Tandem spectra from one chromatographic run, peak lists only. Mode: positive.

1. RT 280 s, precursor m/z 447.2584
masses = [97.1024, 117.1003, 146.0958, 167.1231, 171.0982, 187.1544, 191.1406, 227.1590, 249.1525, 297.1261, 387.0369, 411.1844, 412.2332, 413.2563, 429.2441, 429.3018, 430.2497, 445.2684]
heights = [839, 598, 500, 535, 616, 696, 482, 535, 669, 999, 518, 526, 580, 740, 598, 553, 518, 500]

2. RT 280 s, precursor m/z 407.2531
masses = [118.0271, 135.1155, 148.0389, 183.1027, 192.0651, 192.1395, 222.1236, 261.1580, 288.2160, 321.1157, 339.8445, 347.1542, 352.2136, 375.2106, 388.2502, 395.2617, 405.2422, 407.2492]
heights = [504, 529, 478, 427, 470, 529, 435, 504, 427, 418, 478, 572, 452, 427, 435, 478, 478, 999]

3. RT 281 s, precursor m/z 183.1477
masses = [100.0750, 123.0424, 124.0588, 126.0663, 127.8493, 142.0230, 142.9699, 143.9962, 156.1376, 165.0939, 167.1026, 179.1086]
heights = [239, 418, 205, 401, 367, 444, 580, 265, 999, 333, 521, 444]

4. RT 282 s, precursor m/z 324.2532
masses = [83.0857, 114.0868, 143.0578, 170.1098, 189.1232, 191.1077, 207.0988, 225.1560, 237.0897, 242.1455, 247.1734, 258.1885, 273.7914, 298.9382, 304.3033, 322.0677, 322.1747, 322.2675]
heights = [789, 723, 999, 933, 657, 592, 828, 684, 697, 710, 526, 749, 539, 631, 552, 670, 500, 644]

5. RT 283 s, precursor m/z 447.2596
masses = [114.0910, 156.0737, 159.1133, 162.0885, 176.1043, 187.1109, 189.1105, 223.1648, 227.1292, 245.1407, 275.1284, 297.1364, 299.0275, 302.1259, 412.2357, 415.3145, 429.2437, 445.3019]
heights = [496, 534, 410, 434, 472, 565, 596, 410, 472, 527, 496, 488, 496, 496, 449, 441, 999, 410]

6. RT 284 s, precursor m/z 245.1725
masses = [95.0777, 107.0906, 121.1029, 127.0391, 156.9940, 163.1533, 173.1322, 211.1060, 236.1295, 239.0957]
heights = [687, 708, 437, 718, 624, 427, 999, 635, 614, 614]

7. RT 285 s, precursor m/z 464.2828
masses = [91.9348, 97.0632, 123.0376, 128.0741, 133.0851, 182.0953, 185.1122, 189.1095, 227.1230, 227.9627, 241.1493, 290.2107, 343.1656, 390.2623, 411.2812, 429.2527, 429.3348, 464.2765]
heights = [649, 649, 812, 662, 637, 674, 749, 999, 762, 887, 637, 749, 912, 699, 774, 924, 637, 849]

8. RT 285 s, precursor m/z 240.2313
masses = [95.0854, 101.0617, 105.0370, 147.0801, 153.0880, 163.0745, 164.0813, 181.0826, 183.1754, 195.1303, 211.0076, 221.9932, 223.1290, 240.2329]
heights = [184, 193, 148, 130, 163, 151, 178, 115, 181, 163, 157, 127, 148, 999]

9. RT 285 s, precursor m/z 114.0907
masses = [112.0005, 114.0916]
heights = [161, 999]

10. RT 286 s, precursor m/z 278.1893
masses = [91.0582, 99.1127, 109.0994, 123.0775, 132.0550, 149.1293, 167.0896, 171.1387, 185.0959, 197.1259, 206.1071, 216.1293, 233.1330, 234.1357, 250.9442, 251.1174, 259.1699, 261.1964]
heights = [999, 575, 630, 575, 643, 575, 739, 602, 876, 766, 506, 780, 561, 602, 575, 616, 575, 643]

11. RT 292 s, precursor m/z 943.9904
masses = [191.0995, 195.1494, 243.1427, 321.1693, 359.1195, 372.1381, 445.9987, 476.2566, 477.2115, 487.9147, 505.3243, 536.3252, 562.3644, 563.1661, 609.3457, 683.0135, 738.4109, 943.9877]
heights = [415, 471, 396, 377, 390, 346, 314, 364, 333, 440, 327, 390, 346, 314, 358, 364, 314, 999]

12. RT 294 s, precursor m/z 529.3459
masses = [137.0891, 174.0788, 188.8143, 211.1694, 215.0553, 246.9046, 287.1404, 291.1867, 303.1114, 341.2422, 371.2410, 397.2957, 428.2109, 457.3759, 471.3057, 497.2812, 527.8187, 529.3499]
heights = [176, 213, 243, 213, 233, 203, 190, 210, 193, 210, 233, 206, 220, 193, 186, 176, 203, 999]

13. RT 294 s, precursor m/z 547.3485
masses = [99.0435, 155.1116, 165.1271, 183.1026, 206.0644, 223.0935, 263.1632, 275.1679, 332.6524, 342.2013, 347.2357, 380.0098, 383.1981, 402.0290, 424.0293, 465.7896, 519.0002, 545.3374]
heights = [580, 559, 589, 569, 749, 639, 559, 569, 589, 599, 740, 649, 599, 740, 609, 709, 599, 999]

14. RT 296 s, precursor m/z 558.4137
masses = [118.0875, 149.1001, 152.8420, 153.0732, 155.0892, 205.1322, 219.1735, 233.1451, 235.1375, 244.1353, 247.0575, 277.2193, 301.1796, 363.0779, 386.1884, 445.2512, 514.3412, 541.3312]
heights = [666, 696, 656, 596, 686, 575, 797, 616, 605, 726, 636, 686, 626, 666, 656, 999, 656, 565]

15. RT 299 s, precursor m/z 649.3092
masses = [118.0834, 133.0829, 155.0687, 157.0987, 160.1105, 166.0840, 217.1068, 230.1591, 243.1272, 283.0222, 305.1883, 312.1384, 335.2191, 338.2620, 338.3073, 415.2040, 647.3188, 647.4127]
heights = [487, 603, 570, 438, 446, 462, 784, 429, 454, 503, 553, 438, 578, 999, 520, 586, 685, 561]

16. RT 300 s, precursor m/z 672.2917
masses = [109.0621, 117.0916, 167.1050, 171.1145, 178.0936, 199.0957, 220.0869, 250.1544, 259.1699, 265.2182, 275.1975, 340.2623, 431.2211, 479.1759, 575.4980, 616.3283, 637.3309, 672.2902]
heights = [275, 279, 306, 288, 279, 257, 302, 275, 306, 472, 283, 265, 310, 292, 270, 270, 261, 999]

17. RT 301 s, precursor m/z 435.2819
masses = [101.0557, 133.1033, 139.0494, 149.0249, 163.0922, 164.0685, 181.1495, 183.1456, 240.0710, 240.2342, 334.8313, 335.1901, 337.2181, 403.0981, 417.1109, 432.7891, 433.1476, 435.2856]
heights = [363, 461, 363, 363, 426, 447, 426, 370, 391, 398, 412, 447, 447, 622, 433, 419, 999, 566]

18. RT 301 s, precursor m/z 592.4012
masses = [143.1052, 155.1080, 171.0963, 221.1084, 227.1285, 229.1436, 231.1340, 244.9031, 277.1863, 277.2232, 399.2354, 420.2348, 425.2458, 439.2560, 522.4249, 557.2980, 584.2725, 589.2921]
heights = [522, 522, 549, 576, 999, 495, 576, 585, 711, 828, 720, 522, 522, 747, 666, 639, 567, 504]

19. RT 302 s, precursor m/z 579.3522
masses = [89.0641, 135.0807, 173.1282, 185.1283, 199.1293, 227.1378, 253.1502, 261.1032, 270.8321, 338.2667, 341.2053, 358.0349, 387.1892, 452.2417, 519.2627, 521.2941, 531.3640, 577.3253]
heights = [391, 310, 350, 356, 350, 415, 444, 310, 397, 362, 327, 345, 380, 327, 333, 350, 315, 999]

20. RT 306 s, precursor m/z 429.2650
masses = [95.0525, 114.0931, 129.0546, 133.0658, 147.0609, 147.0850, 161.0904, 164.9330, 223.1648, 271.1399, 273.0188, 297.1332, 308.2624, 337.2366, 360.2353, 367.1273, 386.8766, 429.2592]
heights = [321, 326, 258, 999, 273, 342, 289, 305, 300, 263, 368, 757, 331, 289, 337, 310, 263, 294]

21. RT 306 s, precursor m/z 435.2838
masses = [84.0780, 105.0656, 128.0786, 134.0685, 136.0855, 139.0466, 140.0681, 159.1158, 197.1260, 237.1539, 245.1274, 289.1483, 313.2561, 315.2048, 393.2054, 396.1674, 433.2735, 435.2842]
heights = [272, 330, 288, 288, 345, 999, 261, 288, 267, 309, 272, 298, 293, 272, 319, 330, 272, 978]

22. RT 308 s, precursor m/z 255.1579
masses = [109.1015, 163.0795, 195.1381, 207.1015, 213.1615, 227.1339, 237.1905, 237.2640, 239.1263, 239.1492, 240.1264]
heights = [530, 371, 601, 504, 495, 999, 539, 610, 371, 672, 336]

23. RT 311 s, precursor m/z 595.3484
masses = [95.0526, 109.0684, 193.1274, 209.1523, 298.8729, 331.1895, 333.2076, 360.1260, 440.2615, 447.2969, 519.3267, 561.2758, 571.2762, 574.2974, 577.3265, 592.3011, 593.3275, 593.4484]
heights = [576, 999, 901, 684, 771, 586, 565, 576, 641, 565, 597, 630, 695, 630, 608, 619, 945, 597]

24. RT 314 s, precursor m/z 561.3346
masses = [135.0808, 149.0953, 155.1066, 159.1133, 211.1290, 279.1924, 287.1100, 343.1728, 345.1897, 445.2766, 455.9952, 489.3557, 495.2352, 497.3077, 501.2878, 541.3144, 559.7787, 561.3362]
heights = [614, 603, 624, 562, 583, 739, 697, 812, 583, 635, 614, 687, 593, 656, 572, 614, 708, 999]

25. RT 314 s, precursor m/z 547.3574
masses = [125.0949, 155.1116, 181.1602, 188.1265, 216.1499, 245.1117, 289.1753, 319.9447, 365.0771, 371.2171, 392.2007, 393.1185, 404.1483, 531.3138, 531.4008, 536.9925, 545.3378, 547.3564]
heights = [331, 279, 308, 270, 346, 260, 270, 327, 317, 298, 270, 289, 308, 265, 365, 270, 630, 999]

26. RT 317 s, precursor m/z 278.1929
masses = [95.0874, 97.0260, 117.0702, 121.0964, 135.1133, 149.0250, 150.0265, 175.1112, 177.1161, 181.1228, 190.0155, 192.0983, 217.1654, 218.1038, 219.0502, 233.1727, 250.2709, 278.1949]
heights = [279, 491, 450, 279, 614, 319, 377, 401, 336, 336, 393, 573, 311, 410, 270, 328, 565, 999]

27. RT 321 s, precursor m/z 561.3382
masses = [155.1091, 173.0835, 197.1200, 221.1144, 261.2190, 285.1827, 287.1808, 289.1482, 311.1906, 323.8430, 351.1399, 368.6677, 369.2328, 404.2402, 439.2274, 469.3661, 516.0878, 544.2818]
heights = [771, 784, 911, 746, 708, 784, 873, 733, 759, 999, 759, 911, 797, 810, 733, 810, 810, 721]

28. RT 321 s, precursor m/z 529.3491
masses = [107.0864, 118.0855, 119.0863, 120.0894, 125.0949, 127.1130, 149.0977, 152.1180, 163.1101, 173.1123, 218.1624, 255.1183, 281.1233, 303.1841, 307.1882, 414.3387, 456.2755, 529.3511]
heights = [557, 827, 508, 999, 467, 549, 508, 475, 639, 500, 467, 491, 557, 508, 516, 483, 516, 819]

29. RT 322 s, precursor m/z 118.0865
masses = [84.8691, 118.0860]
heights = [85, 999]

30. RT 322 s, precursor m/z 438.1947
masses = [105.0690, 111.0789, 139.0724, 153.1249, 189.1122, 189.1614, 213.1123, 217.1946, 243.0310, 261.1837, 289.1584, 357.2645, 377.2056, 417.3345, 418.2772, 430.6663, 436.3533, 438.1959]
heights = [136, 131, 131, 142, 201, 157, 173, 136, 134, 139, 131, 129, 175, 170, 160, 162, 173, 999]

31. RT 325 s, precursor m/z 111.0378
masses = [74.9747, 79.0161, 96.0045, 99.0098, 101.0437, 105.0166, 109.0330]
heights = [999, 925, 925, 720, 176, 940, 823]

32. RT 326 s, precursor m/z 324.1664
masses = [95.0854, 105.0696, 133.0620, 151.0728, 161.0598, 165.0912, 171.0859, 176.0798, 177.0948, 185.1004, 209.1176, 210.0558, 230.1588, 264.1508, 278.2497, 279.0959, 306.1715, 324.1621]
heights = [536, 504, 845, 463, 999, 528, 495, 658, 934, 812, 463, 471, 569, 577, 512, 569, 487, 950]

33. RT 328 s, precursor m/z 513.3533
masses = [87.0439, 161.0979, 177.1716, 276.1811, 309.1669, 313.1996, 353.1356, 424.2462, 433.3311, 455.3035, 461.3314, 470.3053, 478.2451, 479.3356, 495.3501, 511.2668, 511.3163, 513.3482]
heights = [391, 331, 379, 403, 403, 373, 379, 355, 379, 415, 367, 427, 349, 999, 602, 541, 427, 457]

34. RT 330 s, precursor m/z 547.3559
masses = [143.1101, 233.0966, 242.9317, 256.1354, 275.1942, 293.2086, 294.0841, 295.2272, 301.1832, 321.2938, 349.2018, 375.2005, 421.2421, 429.3099, 510.3188, 527.4945, 545.3434, 547.3629]
heights = [397, 551, 485, 375, 389, 397, 375, 382, 455, 411, 419, 426, 375, 455, 389, 507, 999, 646]

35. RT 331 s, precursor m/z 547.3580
masses = [121.0985, 140.0657, 173.1070, 187.1326, 189.1121, 279.1624, 303.1252, 309.1739, 311.1645, 311.1975, 331.1892, 375.2659, 409.2517, 487.2874, 526.9893, 533.2400, 545.3422, 547.3565]
heights = [367, 428, 442, 394, 415, 469, 449, 442, 408, 353, 462, 394, 360, 415, 387, 367, 890, 999]

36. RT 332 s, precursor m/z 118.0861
masses = [76.9220, 118.0857]
heights = [63, 999]

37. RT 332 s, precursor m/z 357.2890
masses = [105.0370, 109.1015, 137.0961, 147.0802, 161.1281, 161.9771, 207.1450, 209.9118, 251.2056, 275.2107, 297.2563, 299.2371, 317.9742, 325.2145, 338.3033, 342.1608, 343.2022, 347.1615]
heights = [695, 999, 771, 565, 575, 738, 706, 651, 575, 565, 651, 619, 803, 792, 619, 717, 597, 684]

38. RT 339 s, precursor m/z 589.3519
masses = [120.9555, 141.0132, 175.1137, 207.1416, 227.1301, 277.2129, 278.1205, 280.1964, 284.1938, 289.1459, 289.7908, 290.1429, 290.9493, 305.1429, 322.2717, 357.2268, 455.2527, 460.3270]
heights = [387, 244, 262, 359, 414, 272, 433, 410, 290, 999, 253, 318, 304, 272, 272, 285, 281, 267]

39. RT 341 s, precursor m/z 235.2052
masses = [119.0769, 137.1124, 145.1219, 163.1279, 167.0588, 170.1201, 199.1659, 217.1125, 219.1950]
heights = [605, 532, 321, 495, 376, 632, 348, 449, 999]

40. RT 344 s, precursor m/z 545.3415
masses = [109.1036, 139.0747, 147.1139, 153.0954, 182.1140, 193.1217, 223.1677, 265.2085, 323.1458, 332.2356, 353.1020, 358.2834, 405.2440, 406.2451, 508.3673, 511.3253, 543.3254, 545.3416]
heights = [530, 460, 557, 539, 460, 619, 513, 433, 583, 654, 601, 610, 460, 530, 477, 451, 654, 999]

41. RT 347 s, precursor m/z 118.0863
masses = [117.0186, 117.1068, 118.0855, 118.1061, 118.1352]
heights = [156, 165, 999, 181, 89]

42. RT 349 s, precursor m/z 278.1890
masses = [89.0604, 91.0525, 95.0874, 101.0578, 103.0681, 117.0745, 149.0226, 165.0990, 183.0327, 193.0886, 195.1382, 205.0954, 218.1067, 223.1826, 234.1511, 247.0827, 261.2576, 262.1806]
heights = [733, 599, 972, 959, 799, 999, 693, 852, 679, 559, 546, 852, 573, 586, 546, 612, 706, 693]

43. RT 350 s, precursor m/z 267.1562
masses = [81.0663, 84.0087, 141.0911, 170.0630, 193.0996, 203.1753, 208.9423, 227.9236, 228.2358, 231.1220, 239.1479, 242.0712, 249.0992, 249.1682, 251.1774, 252.1518, 267.1582]
heights = [467, 210, 500, 242, 290, 451, 346, 435, 637, 403, 306, 322, 290, 290, 330, 411, 999]

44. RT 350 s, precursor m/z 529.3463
masses = [109.0766, 167.0691, 168.1010, 171.0964, 191.1433, 216.9690, 241.1905, 255.1279, 259.1764, 261.2254, 263.1761, 320.9198, 337.1088, 353.1917, 383.1903, 445.3102, 510.8849, 529.3480]
heights = [368, 385, 304, 362, 316, 316, 344, 304, 316, 310, 390, 344, 310, 362, 299, 385, 316, 999]

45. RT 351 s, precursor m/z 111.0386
masses = [88.0241, 91.0469, 96.0066, 97.0280, 99.0099, 100.0312]
heights = [742, 283, 999, 837, 878, 891]

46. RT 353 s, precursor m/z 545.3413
masses = [109.0268, 119.0878, 175.1322, 191.1131, 257.1068, 257.1546, 284.1837, 295.2683, 304.2061, 332.8593, 339.2402, 347.1802, 353.1283, 363.1994, 383.1787, 529.2722, 543.3301, 545.3481]
heights = [730, 819, 679, 794, 845, 768, 704, 756, 756, 717, 692, 692, 999, 743, 666, 756, 819, 948]

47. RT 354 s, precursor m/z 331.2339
masses = [93.0647, 105.0350, 119.0009, 120.9344, 127.0726, 135.0761, 149.0588, 150.0702, 159.1157, 163.0770, 169.1568, 173.1645, 193.1189, 217.1563, 225.1469, 268.1854, 271.1996, 274.0872]
heights = [324, 441, 357, 422, 428, 331, 999, 331, 331, 363, 383, 500, 331, 363, 389, 383, 487, 402]

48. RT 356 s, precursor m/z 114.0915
masses = [93.8835, 114.0902]
heights = [337, 999]

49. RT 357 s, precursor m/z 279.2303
masses = [82.0721, 91.0506, 109.0988, 140.0516, 142.1295, 145.0978, 147.1139, 159.1207, 178.1333, 181.1227, 192.0925, 195.0742, 226.8922, 233.1419, 261.1385, 261.2285, 263.2502, 279.2278]
heights = [473, 481, 865, 455, 490, 437, 500, 526, 392, 749, 473, 401, 303, 500, 598, 642, 348, 999]

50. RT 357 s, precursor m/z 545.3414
masses = [85.0669, 158.0842, 183.1237, 185.1364, 204.1880, 207.1415, 247.1294, 251.1678, 299.0066, 317.2160, 319.2018, 392.0706, 423.2517, 438.3943, 467.2922, 483.2968, 499.8287, 543.3215]
heights = [999, 686, 674, 674, 710, 734, 674, 722, 806, 746, 686, 686, 722, 806, 806, 698, 746, 963]

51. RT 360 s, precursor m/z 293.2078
masses = [96.0844, 99.0731, 111.0935, 111.1145, 135.1154, 171.1197, 177.0551, 181.1147, 183.1725, 184.0722, 237.1201, 246.1959, 247.2044, 257.1831, 260.1469, 275.1924, 278.1071, 293.2095]
heights = [254, 218, 206, 202, 234, 222, 226, 226, 452, 206, 246, 226, 186, 182, 230, 198, 230, 999]

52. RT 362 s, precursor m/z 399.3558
masses = [157.1010, 167.1049, 184.0749, 186.1168, 201.1288, 213.1644, 227.1647, 282.1295, 296.2979, 297.3007, 303.1527, 338.1752, 341.2273, 381.3152, 382.1867, 383.1978, 397.2519, 399.3554]
heights = [322, 290, 387, 236, 301, 269, 252, 414, 999, 365, 274, 274, 247, 322, 349, 242, 301, 285]

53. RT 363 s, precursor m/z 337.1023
masses = [109.0495, 116.0720, 145.0643, 163.1455, 165.1295, 175.1162, 213.1846, 241.9318, 254.2457, 278.8866, 285.2165, 291.1865, 292.2730, 319.0880, 335.2463, 337.0984]
heights = [267, 84, 252, 277, 267, 183, 183, 35, 119, 139, 208, 247, 252, 218, 257, 999]

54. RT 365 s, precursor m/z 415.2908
masses = [83.0493, 95.0486, 181.1120, 189.1257, 217.1065, 271.2314, 277.1895, 313.2277, 331.2940, 350.7710, 355.1518, 355.2597, 356.2711, 357.1477, 380.3507, 389.9282, 413.2183, 413.2682]
heights = [941, 811, 695, 724, 651, 767, 666, 666, 637, 680, 622, 999, 622, 753, 869, 999, 941, 767]

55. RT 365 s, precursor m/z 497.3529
masses = [99.0870, 122.1024, 184.0706, 193.1189, 241.2336, 278.1436, 278.2696, 279.1823, 329.2023, 333.0331, 336.2004, 351.1695, 413.2224, 459.3505, 480.3427, 481.3134, 495.2792, 497.3593]
heights = [190, 208, 654, 251, 190, 187, 201, 216, 194, 190, 248, 201, 212, 241, 226, 198, 205, 999]

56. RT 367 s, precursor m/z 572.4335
masses = [95.0893, 97.0612, 98.0744, 143.1053, 196.1475, 234.0841, 297.1054, 300.1663, 339.2291, 340.0387, 341.1320, 355.2569, 365.1367, 366.1375, 397.2283, 445.2849, 533.2905, 572.4361]
heights = [353, 318, 264, 269, 362, 284, 313, 279, 539, 313, 279, 328, 416, 318, 328, 279, 279, 999]

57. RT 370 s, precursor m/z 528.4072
masses = [101.0976, 107.0863, 109.1015, 121.0590, 143.1100, 157.0636, 177.1133, 179.1430, 194.1340, 211.1375, 217.1182, 225.1110, 268.2081, 293.2152, 317.1982, 335.2566, 357.0124, 455.3551]
heights = [773, 879, 932, 786, 879, 852, 812, 773, 773, 999, 799, 919, 786, 972, 773, 799, 986, 839]

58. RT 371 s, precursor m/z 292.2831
masses = [83.0475, 90.0592, 92.8960, 97.9917, 107.0763, 122.1068, 149.0223, 165.0170, 171.0858, 183.1105, 199.1965, 203.1297, 255.2292, 257.1606, 274.2746, 275.2654, 292.2797]
heights = [231, 630, 92, 630, 953, 999, 553, 845, 876, 707, 676, 615, 461, 492, 599, 722, 814]

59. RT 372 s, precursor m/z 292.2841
masses = [107.0687, 109.0745, 135.1131, 209.1894, 242.1360, 247.0919, 255.2262, 273.1237, 275.2370, 278.8237]
heights = [999, 467, 434, 434, 516, 500, 360, 147, 295, 49]

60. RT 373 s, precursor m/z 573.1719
masses = [90.9728, 97.0671, 125.0952, 150.0556, 179.1776, 187.1054, 191.1377, 204.0886, 227.1694, 240.1141, 289.1650, 369.0875, 429.1409, 504.1938, 516.1508, 526.9101, 561.2800, 573.1707]
heights = [138, 146, 166, 148, 141, 161, 151, 151, 135, 141, 138, 168, 138, 141, 143, 135, 138, 999]

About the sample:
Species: Homo sapiens
MS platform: maXis
Sample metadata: method: C18 positive ESI, maXis Q-TOF; clinical group: healthy; treatment: personal products resumed; material: skin swab, Arm; time: week 9
Project: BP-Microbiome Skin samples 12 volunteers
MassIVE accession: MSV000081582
